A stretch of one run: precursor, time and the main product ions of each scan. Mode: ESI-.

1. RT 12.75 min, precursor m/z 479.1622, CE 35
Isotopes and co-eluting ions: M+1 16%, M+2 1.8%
# Peak m/z, Rel. Int.
135.010, 12
165.059, 100
179.137, 2
341.315, 2
343.385, 8
351.157, 2
375.379, 2
388.976, 1
417.200, 3
461.239, 4

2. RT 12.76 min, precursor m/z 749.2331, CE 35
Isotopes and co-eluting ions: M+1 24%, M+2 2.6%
# Peak m/z, Rel. Int.
221.136, 28
245.092, 100
297.165, 27
368.832, 12
485.319, 40
503.169, 35
531.400, 16
647.221, 37
676.863, 14
686.799, 50

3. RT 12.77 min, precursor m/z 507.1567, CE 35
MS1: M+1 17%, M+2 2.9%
# Peak m/z, Rel. Int.
165.042, 100
237.241, 2
346.056, 2
395.179, 2

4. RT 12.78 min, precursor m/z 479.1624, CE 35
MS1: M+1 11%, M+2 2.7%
# Peak m/z, Rel. Int.
134.911, 11
137.005, 2
165.090, 100
343.136, 10
391.088, 3
415.039, 4
417.497, 1

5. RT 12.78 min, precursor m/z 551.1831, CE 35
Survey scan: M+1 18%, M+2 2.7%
# Peak m/z, Rel. Int.
165.169, 2
178.966, 2
206.999, 100
208.044, 3
237.038, 21
325.180, 4
384.976, 3
486.975, 5
504.291, 13
505.268, 11

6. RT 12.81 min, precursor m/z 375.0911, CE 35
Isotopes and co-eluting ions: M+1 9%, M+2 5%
# Peak m/z, Rel. Int.
356.921, 100

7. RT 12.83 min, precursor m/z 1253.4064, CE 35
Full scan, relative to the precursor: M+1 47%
# Peak m/z, Rel. Int.
383.251, 2
454.989, 8
545.309, 54
634.648, 3
677.151, 100
678.350, 2
718.478, 3
719.122, 4
736.881, 3
965.053, 3

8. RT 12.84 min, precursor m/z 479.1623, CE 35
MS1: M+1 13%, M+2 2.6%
# Peak m/z, Rel. Int.
135.071, 7
165.046, 100
166.967, 6
210.909, 3
293.159, 6
305.293, 3
316.972, 3
343.163, 36
380.966, 5
415.310, 3

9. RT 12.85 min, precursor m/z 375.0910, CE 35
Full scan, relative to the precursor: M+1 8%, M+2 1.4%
# Peak m/z, Rel. Int.
158.978, 50
237.160, 100
254.825, 39
356.998, 68

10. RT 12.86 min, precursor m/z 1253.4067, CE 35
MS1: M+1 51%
# Peak m/z, Rel. Int.
383.108, 2
454.325, 3
455.007, 9
545.165, 64
634.728, 4
677.222, 100
678.279, 1
718.835, 8
737.027, 4
965.088, 1

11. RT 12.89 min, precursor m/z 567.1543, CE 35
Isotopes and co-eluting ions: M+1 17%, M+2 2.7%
# Peak m/z, Rel. Int.
325.087, 33
405.008, 8
503.263, 100

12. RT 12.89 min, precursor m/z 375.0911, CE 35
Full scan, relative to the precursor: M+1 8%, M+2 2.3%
# Peak m/z, Rel. Int.
149.177, 52
230.770, 26
273.063, 53
285.348, 40
293.294, 24
296.886, 25
310.878, 100
315.223, 41
347.316, 62
357.115, 26

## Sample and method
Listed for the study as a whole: Petroselinum crispum, blank sample
Mass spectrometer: LTQ-FT (Thermo Fisher Scientific)
Sample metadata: tissue: shoot; organism: Petroselinum crispum; treatment: greenhouse grown, 15N labeled
Title: LC-MS analysis of parsley
